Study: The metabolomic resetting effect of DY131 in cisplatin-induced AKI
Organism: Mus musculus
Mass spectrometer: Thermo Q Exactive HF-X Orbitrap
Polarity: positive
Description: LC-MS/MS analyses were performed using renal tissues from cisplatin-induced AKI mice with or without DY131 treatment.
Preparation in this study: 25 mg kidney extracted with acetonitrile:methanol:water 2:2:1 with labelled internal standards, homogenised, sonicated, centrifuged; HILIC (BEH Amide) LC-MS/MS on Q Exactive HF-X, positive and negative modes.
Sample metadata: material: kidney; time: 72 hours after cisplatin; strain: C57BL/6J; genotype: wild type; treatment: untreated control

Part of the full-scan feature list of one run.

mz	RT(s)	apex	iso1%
427.0	470	3.6e4	-
589.0	470	3.4e4	-
305.1	470	2.4e4	-
293.1	470	1.5e4	-
277.1	471	3.0e5	11
233.0	471	1.7e5	-
302.2	471	3.1e4	-
280.1	471	2.5e4	-
302.1	472	2.3e5	-
313.0	472	1.4e5	15
189.1	472	1.4e4	-
257.3	472	1.1e4	-
370.1	473	4.3e4	-
168.1	473	3.4e4	-
214.1	473	2.2e4	-
197.1	473	1.2e4	-
288.2	474	1.7e5	20
661.1	474	5.3e4	-
228.2	474	3.3e4	-
499.1	474	2.1e4	-
322.2	474	1.4e4	-
205.1	475	2.2e5	-
176.0	475	8.5e4	-
486.1	475	8.4e4	-
663.1	475	3.2e4	-
431.2	475	2.1e4	-
281.0	476	8.5e4	-
815.1	476	4.8e4	-
416.9	476	4.5e4	-
302.9	476	4.0e4	-
201.0	476	3.3e4	-
430.9	476	2.4e4	-
336.9	476	2.2e4	-
438.8	476	2.0e4	-
134.0	477	3.4e4	-
373.9	477	2.5e4	-
82.1	478	2.3e5	-
631.1	478	1.7e5	-
274.1	478	5.8e4	-
209.2	478	3.8e4	-
198.1	478	1.1e5	-
272.1	478	3.5e4	-
483.1	478	2.7e4	-
185.1	478	2.6e4	-
242.0	479	1.1e5	-
298.2	479	6.3e4	-
317.0	479	2.4e4	-
251.1	479	2.2e4	-
253.1	480	1.6e5	-
450.0	480	6.2e4	-
276.2	480	3.8e4	-
536.2	480	2.7e4	-
177.1	480	2.4e4	-
191.2	480	2.3e4	-
216.1	480	1.8e4	-
679.1	481	9.7e4	-
119.1	481	3.4e4	-
202.1	481	2.4e4	-
189.0	481	1.8e4	-
282.1	481	1.2e4	-
208.2	482	2.8e5	-
319.2	482	1.1e5	-
569.1	482	4.0e4	-
155.0	483	3.3e5	-
346.1	483	3.1e5	-
219.1	483	2.7e5	24
164.0	483	1.5e5	-
362.1	483	1.1e5	-
487.1	483	5.9e4	-
74.1	483	3.7e4	-
183.1	483	3.1e4	-
309.2	483	1.2e4	-
364.1	484	3.7e5	10
424.1	484	1.1e5	-
305.0	484	7.8e4	-
367.0	484	7.8e4	27
256.3	484	5.5e4	-
377.1	484	4.5e4	-
244.0	484	3.9e4	-
387.1	484	2.9e4	-
494.2	484	2.6e4	-
530.8	485	1.0e5	-
321.1	486	1.1e5	-
261.2	486	1.0e5	-
389.1	486	7.2e4	-
561.2	486	6.8e4	-
209.2	486	4.3e4	-
476.1	486	3.5e4	-
470.2	486	3.0e4	-
444.0	487	3.7e4	-
303.0	487	2.8e4	-
413.0	487	2.6e4	-
191.1	487	2.2e4	-
175.1	487	1.6e4	-
856.1	488	6.8e4	-
260.1	488	2.2e4	-
352.1	488	1.9e4	-
281.2	489	2.1e4	-
151.1	489	1.8e4	-
361.1	489	1.8e4	-
292.1	490	2.0e5	-
212.1	490	6.5e4	-
320.1	490	5.4e4	-
332.2	490	2.7e4	-
469.1	490	1.6e4	-
408.2	490	1.4e4	-
291.1	491	2.8e5	-
276.1	491	1.6e5	-
214.0	491	7.8e4	-
227.0	491	6.5e4	-
207.2	491	2.7e4	-
278.1	492	6.9e4	-
228.2	492	3.8e4	-
119.1	492	2.2e4	-
323.2	492	1.7e4	-
288.3	493	1.6e5	-
238.0	493	4.9e4	-
441.0	493	4.8e4	-
74.0	493	4.2e4	-
229.1	493	4.0e4	-
199.2	493	2.7e4	-
246.1	493	2.5e4	-
425.0	493	1.8e5	-
272.1	493	1.7e5	-
443.0	493	9.9e4	-
426.0	493	8.4e4	-
200.1	493	4.4e4	-
80.0	494	6.4e4	-
258.1	495	2.7e5	-
240.1	495	2.3e5	-
205.1	495	2.2e5	-
399.1	495	1.8e5	-
370.1	495	8.6e4	-
219.1	495	7.8e4	-
605.8	495	7.7e4	-
782.1	495	5.0e4	-
183.4	496	3.3e5	-
166.0	496	2.3e5	-
605.3	496	1.2e5	-
310.2	496	7.0e4	-
366.1	496	6.9e4	-
149.1	496	4.0e4	-
184.8	497	3.1e5	-
326.2	497	4.9e4	-
304.1	498	3.0e5	-
99.0	498	2.7e5	-
427.1	498	1.4e5	-
381.0	498	1.2e5	-
225.2	498	1.2e5	-
139.1	498	6.7e4	-
209.2	498	5.6e4	-
159.1	498	5.4e4	-
140.0	499	1.7e5	-
141.1	500	1.4e5	-
329.2	500	7.3e4	-
155.1	500	3.6e4	-
208.2	501	3.5e5	-
238.1	501	2.1e5	-
261.0	501	1.2e5	-
340.0	501	1.1e5	-
211.0	501	1.0e5	-
342.0	501	7.0e4	-
108.1	501	5.3e4	-
324.2	501	4.4e4	-
289.2	502	8.9e4	-
378.0	503	1.9e5	-
816.1	503	7.7e4	-
652.1	503	7.6e4	-
200.1	503	3.6e4	-
274.2	504	1.8e5	-
300.2	504	6.3e4	-
140.1	504	4.7e4	-
572.1	504	3.4e4	-
318.2	504	3.2e4	-
292.0	505	1.5e5	-
163.1	505	3.6e4	-
201.0	505	1.8e4	-
144.1	506	5.0e4	-
199.2	506	4.0e4	-
298.2	506	2.9e4	-
278.1	506	2.1e4	-
117.1	506	2.1e4	-
550.0	507	2.8e5	-
256.1	507	1.6e5	-
508.0	507	1.5e5	-
160.1	507	2.9e4	-
151.1	507	2.8e4	-
164.1	508	2.2e4	-
350.1	509	9.5e4	-
332.1	509	9.1e4	-
254.0	509	9.0e4	-
270.2	509	4.9e4	-
187.1	509	4.1e4	-
301.1	509	3.4e4	-
276.2	510	6.8e4	-
695.0	510	5.5e4	-
139.1	510	4.7e4	-
119.1	510	3.0e4	-
414.2	510	2.9e4	-
284.2	510	2.1e4	-
